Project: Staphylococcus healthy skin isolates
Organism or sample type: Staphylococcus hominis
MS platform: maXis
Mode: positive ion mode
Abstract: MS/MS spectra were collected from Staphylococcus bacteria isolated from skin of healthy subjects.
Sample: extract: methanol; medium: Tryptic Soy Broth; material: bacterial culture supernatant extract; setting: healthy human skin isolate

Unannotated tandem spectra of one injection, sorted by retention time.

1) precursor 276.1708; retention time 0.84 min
86.098 1865 | 110.070 723 | 116.074 1427 | 129.105 1261 |
136.077 690 | 141.103 663 | 157.097 796 | 173.130 1825 |
175.090 1088 | 201.128 1300 | 231.125 1002 | 259.148 3098 |
260.148 1844 | 276.174 9999

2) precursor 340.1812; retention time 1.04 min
110.073 2571 | 130.052 757 | 147.078 1166 | 155.092 715 |
227.102 2170 | 244.130 9999 | 245.129 1063 | 249.098 721 |
266.124 2602 | 267.134 879 | 288.107 791 | 299.174 867 |
305.136 1114 | 323.147 1944

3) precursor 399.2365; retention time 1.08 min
116.071 327 | 148.064 252 | 158.095 721 | 175.120 973 |
188.072 1760 | 197.131 572 | 205.099 1220 | 206.100 226 |
235.094 373 | 240.136 214 | 332.145 397 | 373.176 183 |
382.204 218 | 399.236 9999

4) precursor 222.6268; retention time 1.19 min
84.044 3152 | 115.090 5253 | 130.031 3567 | 130.050 6435 |
171.079 2197 | 173.093 2961 | 173.128 9999 | 176.114 2739 |
177.982 2070 | 178.143 2229 | 201.123 5956 | 213.089 2644 |
213.163 4108 | 221.089 3662

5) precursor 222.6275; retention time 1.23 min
84.040 1730 | 85.049 945 | 115.089 3828 | 116.092 1031 |
130.051 9999 | 131.035 1031 | 147.084 1067 | 166.086 957 |
173.131 1545 | 175.087 1509 | 199.106 1472 | 201.122 2466 |
207.155 933 | 213.159 1338

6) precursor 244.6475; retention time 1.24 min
88.043 2404 | 98.078 2226 | 104.055 5907 | 120.081 2820 |
129.100 3294 | 147.077 2907 | 147.107 2730 | 151.075 2255 |
183.151 2284 | 217.134 9999 | 226.151 3562 | 227.093 2552 |
229.115 2433 | 229.136 3026

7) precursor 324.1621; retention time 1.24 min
120.083 3027 | 155.118 1084 | 166.060 1311 | 183.148 1431 |
200.133 1097 | 207.117 1168 | 229.123 1025 | 229.156 1704 |
244.119 1299 | 247.147 1025 | 272.134 9999 | 273.138 1108 |
301.154 1394 | 322.137 1240

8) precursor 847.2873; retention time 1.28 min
165.101 1361 | 244.132 2486 | 259.104 1476 | 276.135 1383 |
282.110 1357 | 328.117 1843 | 428.246 972 | 439.155 1340 |
474.185 1987 | 603.238 981 | 701.212 889 | 749.309 1195 |
807.992 2766 | 847.289 9999

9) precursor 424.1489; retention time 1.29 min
102.055 5200 | 129.066 2339 | 130.049 4782 | 147.077 9213 |
213.166 2339 | 236.102 1972 | 241.085 3193 | 244.132 9999 |
245.117 1902 | 259.103 2966 | 276.133 2915 | 277.153 2356 |
328.117 2512 | 345.150 2810

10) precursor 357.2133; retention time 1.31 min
86.096 1584 | 129.105 3674 | 132.105 2037 | 133.061 2184 |
148.061 1424 | 183.146 1238 | 199.148 1625 | 242.149 9999 |
244.133 2250 | 246.178 1944 | 268.165 1704 | 324.187 1424 |
355.205 1291 | 357.217 8935

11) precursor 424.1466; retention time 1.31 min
102.053 5419 | 120.081 6161 | 130.047 6816 | 147.077 9999 |
211.106 4619 | 223.104 2849 | 229.119 2763 | 229.154 3755 |
241.085 3903 | 244.126 6625 | 245.136 2678 | 259.074 2595 |
276.137 3227 | 345.160 2636

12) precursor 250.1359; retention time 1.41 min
102.060 1954 | 104.056 5112 | 110.071 4536 | 120.080 6591 |
129.084 1904 | 156.078 9999 | 178.088 1578 | 183.109 1654 |
204.068 1830 | 204.090 1680 | 219.146 5790 | 228.118 1704 |
235.122 3359 | 247.138 3183

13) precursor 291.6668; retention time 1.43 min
118.088 3596 | 132.066 3537 | 188.074 2778 | 188.086 3012 |
201.102 6201 | 215.147 2749 | 219.157 9999 | 221.175 2544 |
240.138 3801 | 244.130 5351 | 245.143 3127 | 247.096 3156 |
247.115 3830 | 290.110 2368

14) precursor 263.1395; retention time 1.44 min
129.100 460 | 147.112 444 | 157.134 4321 | 158.136 325 |
185.128 1600 | 187.108 558 | 188.075 548 | 195.114 285 |
230.152 436 | 244.119 304 | 244.166 2001 | 245.091 969 |
245.172 420 | 263.138 9999

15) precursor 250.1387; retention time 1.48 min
86.101 1083 | 102.054 1338 | 104.055 3835 | 110.060 1098 |
110.072 1113 | 120.082 9999 | 121.083 1218 | 132.105 1158 |
156.076 6166 | 215.108 1022 | 219.151 7280 | 223.100 2015 |
235.119 3369 | 247.148 1248

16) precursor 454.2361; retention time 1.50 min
110.073 398 | 183.116 438 | 215.139 1525 | 227.105 692 |
229.120 1528 | 244.130 9999 | 245.134 1239 | 249.099 436 |
263.137 385 | 323.147 519 | 340.179 515 | 408.236 734 |
436.232 2250 | 437.236 803

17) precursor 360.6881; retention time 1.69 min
110.071 8637 | 116.072 9999 | 129.102 4416 | 156.074 1527 |
226.113 1897 | 227.104 2627 | 227.177 2607 | 235.125 1952 |
244.132 2727 | 244.155 1691 | 253.129 2060 | 313.146 1559 |
358.206 1581 | 360.687 7426

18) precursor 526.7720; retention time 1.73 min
110.073 3750 | 178.136 1609 | 203.105 9076 | 204.105 1413 |
223.153 3330 | 240.134 1813 | 244.136 2298 | 244.167 2323 |
251.153 3047 | 252.155 1322 | 286.178 1310 | 341.218 4929 |
361.196 2668 | 526.775 9999

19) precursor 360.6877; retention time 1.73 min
86.099 1290 | 110.073 4458 | 116.073 9999 | 129.103 3813 |
166.063 1743 | 176.119 2030 | 199.182 3813 | 226.114 2405 |
227.176 6464 | 235.118 1560 | 244.119 2444 | 247.128 1473 |
289.166 1512 | 360.686 8798

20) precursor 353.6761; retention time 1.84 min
104.053 1001 | 127.087 3554 | 129.103 1372 | 130.087 1248 |
147.113 1943 | 175.090 9999 | 176.096 851 | 201.123 831 |
203.084 3877 | 233.098 787 | 245.076 1656 | 260.197 4682 |
261.199 862 | 353.676 1927

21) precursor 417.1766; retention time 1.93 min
169.133 972 | 183.149 2356 | 197.128 4409 | 211.142 1191 |
219.135 947 | 229.154 1803 | 244.128 1105 | 256.146 1017 |
270.182 1036 | 284.141 1084 | 303.098 897 | 316.187 3591 |
415.253 9999 | 417.178 5468

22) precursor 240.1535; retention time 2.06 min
86.097 8739 | 87.102 1077 | 110.072 9931 | 116.074 9999 |
138.066 1191 | 156.075 1753 | 166.062 7734 | 190.135 1054 |
207.157 1225 | 223.160 4582 | 229.157 2336 | 234.128 5922 |
235.121 3481 | 240.152 7089

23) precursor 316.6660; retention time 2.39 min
86.098 1158 | 116.072 2612 | 127.087 2971 | 129.102 1738 |
132.105 1946 | 175.092 6825 | 186.122 1435 | 188.070 1782 |
201.120 1297 | 203.086 1700 | 205.098 1228 | 284.122 3318 |
302.151 9999 | 303.151 1247

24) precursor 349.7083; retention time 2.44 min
143.118 9999 | 171.112 8769 | 172.116 1052 | 183.149 5073 |
184.155 940 | 199.106 1500 | 211.143 2751 | 217.118 7031 |
218.121 942 | 268.168 815 | 294.183 815 | 312.190 4465 |
313.197 1101 | 318.168 2420

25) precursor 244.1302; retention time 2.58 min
86.097 1391 | 130.047 945 | 147.059 1444 | 197.118 1155 |
213.119 1811 | 215.139 1207 | 225.139 394 | 226.169 499 |
227.061 682 | 227.084 472 | 242.190 1286 | 244.134 9999

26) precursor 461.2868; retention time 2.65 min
110.072 1793 | 178.135 971 | 183.151 525 | 205.100 569 |
206.127 470 | 211.143 515 | 223.157 2292 | 229.155 9999 |
230.154 983 | 251.151 4023 | 263.141 899 | 433.283 479 |
459.258 796 | 461.286 5751

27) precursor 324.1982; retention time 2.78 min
106.054 750 | 110.068 562 | 116.071 9999 | 181.109 881 |
185.166 798 | 192.076 1551 | 209.104 5517 | 213.162 792 |
229.153 472 | 233.135 626 | 244.128 1354 | 261.135 1631 |
279.147 626 | 322.190 3654

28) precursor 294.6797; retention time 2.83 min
86.102 1551 | 87.098 1327 | 95.062 2693 | 114.043 1000 |
116.070 9999 | 122.067 1632 | 166.109 1000 | 182.075 1755 |
235.159 5937 | 236.160 1489 | 263.152 9120 | 264.153 4592 |
291.148 1102 | 293.160 1245

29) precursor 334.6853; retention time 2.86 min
86.095 904 | 167.083 1302 | 184.106 1024 | 195.079 763 |
201.124 9999 | 202.126 1246 | 212.103 4816 | 213.107 837 |
229.119 2798 | 229.155 5820 | 230.159 967 | 239.139 490 |
309.145 550 | 326.174 782

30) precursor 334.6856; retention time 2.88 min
86.096 1030 | 141.102 1180 | 167.083 1520 | 184.112 1600 |
197.103 950 | 201.122 9999 | 212.105 3430 | 213.112 950 |
215.141 1220 | 229.122 1529 | 229.152 4550 | 230.161 1529 |
233.160 990 | 309.149 1290

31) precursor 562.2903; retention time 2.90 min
120.079 689 | 183.152 1452 | 187.108 9999 | 188.107 718 |
208.098 967 | 211.143 1277 | 229.117 903 | 229.157 9052 |
230.157 1254 | 328.224 2990 | 329.229 826 | 334.179 2315 |
560.310 1644 | 562.287 5624

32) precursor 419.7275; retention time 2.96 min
133.061 337 | 155.082 671 | 183.150 1106 | 213.087 879 |
217.135 1117 | 230.114 9999 | 231.118 1019 | 240.171 383 |
245.129 1000 | 252.134 619 | 337.224 1300 | 365.219 1511 |
366.220 307 | 399.202 693

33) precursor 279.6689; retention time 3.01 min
86.099 500 | 120.082 9999 | 121.084 667 | 126.057 798 |
166.087 6054 | 167.094 1733 | 169.132 1356 | 171.149 5317 |
172.147 594 | 180.106 602 | 182.119 1211 | 199.144 3286 |
263.130 1247 | 264.143 631

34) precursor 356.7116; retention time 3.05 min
116.070 2295 | 181.091 824 | 197.107 857 | 199.155 510 |
199.179 1876 | 217.134 785 | 223.119 824 | 227.178 1523 |
229.155 9999 | 230.163 986 | 240.144 2376 | 245.186 857 |
300.170 500 | 337.203 809

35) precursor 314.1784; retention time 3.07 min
86.097 2235 | 120.081 936 | 132.107 505 | 155.078 1446 |
173.095 511 | 217.132 9999 | 218.136 1570 | 229.155 1940 |
245.128 8276 | 246.133 1127 | 274.166 684 | 291.683 801 |
302.149 745 | 303.145 597

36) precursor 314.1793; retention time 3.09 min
86.098 3444 | 116.062 1400 | 132.107 2734 | 166.081 1289 |
171.110 1600 | 217.100 2134 | 217.137 9999 | 229.155 4355 |
245.131 9511 | 246.132 2333 | 257.123 1866 | 263.146 2267 |
264.141 1222 | 302.148 3222

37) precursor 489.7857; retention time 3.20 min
116.071 898 | 173.130 2617 | 198.129 527 | 201.126 1594 |
226.119 1575 | 229.155 5610 | 230.157 601 | 263.137 576 |
326.207 9999 | 327.211 1959 | 340.161 2167 | 341.161 589 |
425.246 636 | 453.244 1589

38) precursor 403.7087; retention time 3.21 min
110.075 1572 | 116.073 2600 | 194.115 1142 | 202.095 1192 |
217.128 1473 | 219.148 2583 | 229.153 3410 | 245.114 9999 |
247.141 1655 | 248.150 1175 | 317.164 1490 | 318.174 1937 |
392.215 1142 | 402.194 1258

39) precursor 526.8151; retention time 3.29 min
169.132 618 | 171.151 611 | 183.146 618 | 199.142 917 |
229.153 9999 | 230.154 890 | 302.149 487 | 339.242 541 |
410.251 547 | 425.205 961 | 441.758 646 | 480.244 457 |
523.338 604 | 526.815 5253

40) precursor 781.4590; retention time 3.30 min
213.127 7201 | 215.138 6122 | 217.133 4030 | 229.153 9999 |
230.116 8676 | 244.120 4118 | 245.130 6254 | 284.135 4118 |
360.153 3503 | 514.279 3525 | 530.294 5263 | 531.295 3193 |
540.377 6982 | 781.454 3767

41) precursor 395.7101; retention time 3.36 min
116.066 1399 | 120.083 1722 | 188.106 1561 | 217.132 4751 |
229.157 9999 | 230.155 1572 | 233.127 1538 | 245.124 4912 |
257.124 2497 | 261.127 4082 | 267.174 1376 | 318.149 2138 |
326.182 1399 | 371.213 1780

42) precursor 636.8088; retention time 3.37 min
166.054 3762 | 169.135 3537 | 213.161 2342 | 215.139 2333 |
229.156 9999 | 230.159 2585 | 244.129 4174 | 245.127 2239 |
265.116 2253 | 310.218 1946 | 409.283 2820 | 425.281 1841 |
427.256 3330 | 491.216 2815

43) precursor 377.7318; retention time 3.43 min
116.070 2055 | 169.132 2512 | 195.155 1880 | 197.126 3259 |
208.149 1909 | 217.134 2041 | 229.157 9999 | 263.139 4360 |
265.159 1556 | 282.195 3391 | 290.136 2556 | 296.191 4199 |
320.194 1468 | 360.190 1747

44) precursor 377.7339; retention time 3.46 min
143.114 812 | 169.133 1139 | 186.074 832 | 197.128 1257 |
229.154 9999 | 230.161 1821 | 234.164 1079 | 237.154 1079 |
248.142 1435 | 251.092 832 | 282.194 861 | 296.201 1763 |
360.191 1099 | 376.184 861

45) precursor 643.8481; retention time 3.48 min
183.151 640 | 199.109 1135 | 211.146 680 | 217.131 648 |
227.104 2402 | 229.120 601 | 229.158 1014 | 245.118 1449 |
279.170 876 | 342.186 1465 | 344.182 9999 | 345.183 1568 |
455.259 1072 | 583.322 1737

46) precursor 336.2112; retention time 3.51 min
86.097 4582 | 120.080 8603 | 121.083 987 | 132.102 9999 |
171.149 4475 | 183.128 987 | 195.111 1813 | 197.140 1373 |
199.147 3669 | 217.137 1073 | 245.126 1588 | 294.177 1588 |
296.198 1706 | 314.187 987

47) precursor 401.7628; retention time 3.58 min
110.072 936 | 166.060 1919 | 183.151 1208 | 223.157 1526 |
227.089 1114 | 229.155 9999 | 230.154 1882 | 234.125 1788 |
251.110 945 | 251.150 4531 | 261.137 2529 | 364.234 5419 |
365.236 2003 | 376.199 2566

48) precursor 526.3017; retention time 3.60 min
116.073 1431 | 171.093 2922 | 181.097 1567 | 215.139 4938 |
216.146 1113 | 227.155 4340 | 229.156 3974 | 267.148 1323 |
312.172 2634 | 313.174 982 | 395.229 2778 | 413.222 1647 |
524.293 1374 | 526.301 9999

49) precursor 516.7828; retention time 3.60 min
116.071 9999 | 171.079 2140 | 211.146 2219 | 217.137 2517 |
219.078 2939 | 229.156 2644 | 245.116 6396 | 246.120 2448 |
247.071 2459 | 247.113 4838 | 248.110 2678 | 279.142 2483 |
342.178 3169 | 461.289 2345

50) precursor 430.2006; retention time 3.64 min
116.073 892 | 171.090 796 | 174.063 1671 | 184.158 785 |
202.053 654 | 227.156 1736 | 229.154 9999 | 296.122 660 |
298.176 1974 | 299.108 3508 | 308.202 701 | 316.163 1391 |
412.190 731 | 430.200 1153

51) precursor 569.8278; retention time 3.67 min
120.081 1843 | 171.152 2411 | 183.144 2314 | 199.146 5903 |
213.161 1947 | 217.134 3398 | 227.100 3213 | 229.155 9999 |
230.114 4968 | 245.113 9965 | 342.176 3188 | 344.176 1886 |
358.199 7929 | 359.199 2612

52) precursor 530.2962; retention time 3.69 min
155.083 934 | 183.148 911 | 185.166 1165 | 215.140 7143 |
226.123 2401 | 229.156 9999 | 230.157 1744 | 244.135 2023 |
245.128 1372 | 269.164 1207 | 272.162 1029 | 303.147 1112 |
325.185 958 | 530.299 4802

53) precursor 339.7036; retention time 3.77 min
101.058 1861 | 116.072 9999 | 117.076 1621 | 177.053 1861 |
183.094 1501 | 183.148 1802 | 185.109 2522 | 207.072 1501 |
212.122 9008 | 213.122 2673 | 238.139 2102 | 241.190 2102 |
258.132 1501 | 325.200 2492

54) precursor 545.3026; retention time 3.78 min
116.070 2790 | 173.128 5268 | 201.124 6469 | 229.154 9999 |
230.156 1691 | 245.128 1395 | 263.141 1460 | 286.177 3020 |
300.194 6044 | 326.208 1407 | 383.230 7944 | 384.230 1918 |
399.201 1282 | 463.254 5097

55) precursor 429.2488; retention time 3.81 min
110.069 810 | 147.076 1124 | 158.086 1334 | 169.082 859 |
170.117 866 | 171.094 2898 | 215.142 1383 | 227.155 2961 |
229.152 929 | 244.138 915 | 298.179 4084 | 316.167 1481 |
317.166 803 | 429.253 9999

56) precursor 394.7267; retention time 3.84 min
177.098 894 | 194.120 790 | 195.154 2334 | 223.106 1359 |
223.145 9999 | 224.139 1847 | 235.123 755 | 244.120 813 |
248.175 964 | 262.153 848 | 266.120 1579 | 269.141 1708 |
279.131 3740 | 350.213 1603

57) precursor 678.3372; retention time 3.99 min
116.073 3669 | 183.150 4209 | 184.156 3603 | 229.156 9896 |
240.047 4040 | 258.063 5082 | 262.125 3501 | 325.142 9999 |
326.146 3906 | 326.206 8246 | 327.205 4748 | 353.140 8549 |
563.283 4274 | 678.342 9291

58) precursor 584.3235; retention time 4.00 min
116.072 5981 | 183.149 5058 | 211.145 3227 | 229.155 5258 |
231.103 4445 | 231.122 5776 | 259.116 3996 | 263.135 3159 |
326.206 9999 | 327.216 2776 | 356.167 4741 | 360.191 3701 |
469.262 4177 | 470.252 3567

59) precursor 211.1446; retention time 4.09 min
86.096 999 | 114.089 961 | 138.126 627 | 149.062 1235 |
183.115 470 | 183.147 2607 | 184.095 804 | 192.062 1039 |
193.098 1215 | 211.148 9999

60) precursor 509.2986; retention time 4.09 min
116.070 4599 | 183.148 2856 | 229.155 6420 | 244.126 1867 |
252.140 1334 | 254.150 1130 | 281.152 9999 | 282.155 1867 |
283.104 1507 | 326.207 2041 | 366.229 1947 | 394.238 4475 |
395.233 2636 | 509.296 3830

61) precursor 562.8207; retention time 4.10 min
118.086 4958 | 171.153 4309 | 199.109 2385 | 199.145 4282 |
227.107 4633 | 228.105 4091 | 229.155 6938 | 230.117 2357 |
296.199 2817 | 342.183 2981 | 344.180 9999 | 345.185 2385 |
472.296 3225 | 473.251 2927

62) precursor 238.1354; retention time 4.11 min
105.035 1256 | 106.041 263 | 117.089 691 | 121.075 643 |
123.044 166 | 163.075 4516 | 164.057 190 | 164.082 332 |
194.175 204 | 196.094 166 | 197.114 211 | 238.136 9999

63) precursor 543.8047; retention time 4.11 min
89.064 622 | 116.071 9999 | 183.155 662 | 200.145 969 |
217.131 717 | 229.155 3545 | 230.112 749 | 233.138 1537 |
234.122 685 | 245.122 646 | 331.193 646 | 358.194 867 |
382.200 867 | 473.269 828

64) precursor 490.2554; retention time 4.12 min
116.077 2385 | 205.101 2442 | 215.150 2356 | 229.156 9999 |
234.087 1551 | 236.168 2298 | 244.121 2012 | 245.046 1609 |
357.111 1609 | 359.171 3506 | 361.163 1723 | 423.243 1581 |
469.226 1954 | 488.252 1925

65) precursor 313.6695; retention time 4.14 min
116.049 734 | 116.072 6840 | 160.051 970 | 178.061 1489 |
183.150 1598 | 188.044 1033 | 200.165 877 | 205.071 671 |
206.056 2243 | 217.050 540 | 273.135 9999 | 274.142 1417 |
301.132 6157 | 302.134 1459

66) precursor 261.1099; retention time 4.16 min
136.075 6966 | 214.122 9999 | 219.094 7303 | 219.111 3932 |
242.098 6292

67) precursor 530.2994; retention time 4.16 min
116.070 2051 | 155.087 1258 | 184.072 971 | 211.140 1313 |
225.095 971 | 229.156 9999 | 230.161 1583 | 244.133 1493 |
245.136 1385 | 284.147 1241 | 289.115 1151 | 382.228 1043 |
497.175 1007 | 530.296 4909

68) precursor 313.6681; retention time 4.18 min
97.101 1443 | 109.105 1654 | 116.073 9999 | 123.080 1307 |
167.065 1654 | 173.118 3576 | 183.149 2289 | 200.168 1230 |
206.053 1922 | 273.140 7382 | 274.142 1885 | 277.211 1615 |
295.229 3095 | 301.130 4538

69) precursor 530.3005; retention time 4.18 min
118.085 1400 | 159.090 1479 | 203.105 2280 | 213.129 1240 |
229.154 9999 | 251.132 1780 | 261.121 1360 | 283.167 1560 |
284.111 1400 | 297.090 1379 | 310.218 1319 | 528.214 1260 |
528.307 1540 | 530.297 4719

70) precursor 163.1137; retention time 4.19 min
105.031 826 | 127.069 232 | 135.072 971 | 135.087 782 |
139.987 696 | 163.112 9999

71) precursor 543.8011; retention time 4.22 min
116.071 9999 | 117.074 1361 | 130.049 1256 | 183.156 1308 |
215.140 2512 | 221.131 1849 | 227.121 1431 | 229.152 6738 |
233.143 5756 | 244.127 1291 | 245.109 1344 | 261.129 2425 |
300.190 1378 | 337.174 1466

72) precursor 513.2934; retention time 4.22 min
84.040 1577 | 148.108 1509 | 162.019 1463 | 171.152 3266 |
199.137 1711 | 215.141 1644 | 229.158 3288 | 245.114 9999 |
246.125 1937 | 255.064 1734 | 281.148 1847 | 283.113 2793 |
417.187 1532 | 427.255 1644

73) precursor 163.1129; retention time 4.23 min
135.077 1891 | 163.110 9999

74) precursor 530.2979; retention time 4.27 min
133.082 1285 | 155.084 3593 | 211.150 1526 | 213.131 2048 |
215.139 1245 | 227.128 2008 | 229.156 9999 | 230.158 2429 |
235.151 1285 | 245.137 1345 | 271.149 1305 | 325.180 1265 |
337.219 1526 | 392.260 1405

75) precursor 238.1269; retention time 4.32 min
104.981 764 | 109.091 449 | 154.948 1279 | 163.012 631 |
163.067 1080 | 165.129 897 | 229.263 598 | 232.907 897 |
238.127 9999

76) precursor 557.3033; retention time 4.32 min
147.112 1343 | 183.147 1393 | 245.115 9999 | 246.121 1111 |
287.166 1576 | 288.170 1061 | 324.167 1078 | 360.152 1244 |
360.191 5971 | 361.192 1758 | 373.161 1094 | 377.189 1210 |
399.210 1144 | 555.347 1111

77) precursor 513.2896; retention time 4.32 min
130.102 2079 | 171.148 5478 | 199.143 3630 | 208.109 2243 |
215.131 2773 | 227.104 2079 | 229.152 9242 | 245.076 3498 |
245.115 9999 | 246.124 2971 | 287.152 2344 | 342.187 5546 |
383.221 2905 | 454.296 2278

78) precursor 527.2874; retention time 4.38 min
87.040 1830 | 160.041 1393 | 200.072 2412 | 201.122 1206 |
209.137 1310 | 215.137 1330 | 217.135 1788 | 227.143 1455 |
229.151 9999 | 230.114 2556 | 230.165 2514 | 244.124 1621 |
273.151 1330 | 455.237 1185

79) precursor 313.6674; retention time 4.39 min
86.099 1077 | 116.072 9999 | 183.145 588 | 188.045 764 |
203.061 558 | 205.073 764 | 206.059 1415 | 211.147 568 |
217.070 837 | 231.123 980 | 273.132 3676 | 275.140 715 |
301.132 2907 | 302.140 632

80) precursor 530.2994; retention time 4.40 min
103.074 1387 | 116.091 1338 | 127.091 1557 | 147.072 2505 |
148.110 1289 | 155.085 2214 | 215.141 1411 | 229.151 9999 |
231.168 1411 | 241.113 1994 | 255.115 2773 | 344.182 1484 |
408.124 1313 | 530.293 5693

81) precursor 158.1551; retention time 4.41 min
91.051 2311 | 102.096 1552 | 158.157 9999

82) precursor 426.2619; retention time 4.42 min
118.082 1210 | 155.109 1383 | 195.100 1260 | 208.065 1407 |
215.140 9999 | 216.142 1926 | 232.138 1383 | 249.199 1432 |
256.107 1235 | 261.132 1260 | 273.120 1284 | 309.177 6742 |
313.228 1235 | 426.265 2988

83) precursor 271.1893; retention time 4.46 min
91.053 1276 | 149.062 1565 | 211.113 1478 | 211.136 1710 |
226.103 1102 | 235.090 2986 | 235.162 1391 | 236.236 1072 |
247.224 1246 | 253.086 2058 | 254.977 870 | 271.186 9999

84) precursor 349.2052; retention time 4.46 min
84.075 2590 | 164.046 2106 | 166.113 2146 | 207.139 2186 |
229.157 9999 | 231.118 1700 | 234.195 1943 | 251.057 2389 |
259.131 2469 | 282.944 1781 | 287.175 2024 | 303.192 1983 |
307.196 2024 | 309.976 2469

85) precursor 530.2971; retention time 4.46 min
169.101 1626 | 183.111 1902 | 197.133 1565 | 228.098 1533 |
229.153 9999 | 235.110 1503 | 236.073 1442 | 247.106 2453 |
255.108 1841 | 284.135 1472 | 369.088 1626 | 391.173 1841 |
440.216 1963 | 530.292 2851

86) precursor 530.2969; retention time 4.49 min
170.109 3715 | 195.109 3004 | 215.138 2950 | 229.134 4589 |
229.160 9999 | 230.160 6008 | 231.164 3167 | 245.192 3331 |
277.172 2950 | 283.101 5243 | 371.268 4262 | 399.163 3277 |
461.314 3277 | 503.187 3060

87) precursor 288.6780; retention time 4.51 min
110.071 1719 | 116.071 9999 | 163.103 958 | 176.052 2365 |
185.070 3266 | 211.155 1099 | 244.204 1267 | 251.146 1577 |
270.134 704 | 287.176 1240

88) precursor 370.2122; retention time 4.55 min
160.052 2203 | 178.062 1274 | 183.150 1249 | 184.151 1180 |
188.045 1318 | 206.057 3105 | 211.141 798 | 229.157 9555 |
230.159 1752 | 245.126 893 | 255.129 754 | 273.137 9999 |
274.137 2419 | 301.132 5663

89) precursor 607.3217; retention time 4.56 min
132.102 2463 | 136.079 4353 | 169.132 1401 | 183.152 1763 |
184.153 1507 | 217.135 1763 | 230.112 9999 | 231.112 1953 |
253.088 1720 | 337.225 1869 | 344.187 3291 | 365.220 4055 |
375.196 2335 | 472.233 2378

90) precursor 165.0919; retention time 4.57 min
79.053 864 | 84.956 1532 | 95.041 1197 | 120.080 2340 |
125.986 1449 | 136.083 1393 | 162.018 1782 | 165.094 9999

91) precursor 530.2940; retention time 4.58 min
103.063 2383 | 127.079 2461 | 155.080 3828 | 156.083 2226 |
227.146 2851 | 229.155 9999 | 255.113 2695 | 283.170 4062 |
295.062 2344 | 297.173 2461 | 308.149 2304 | 310.146 2265 |
396.245 3242 | 530.293 6562
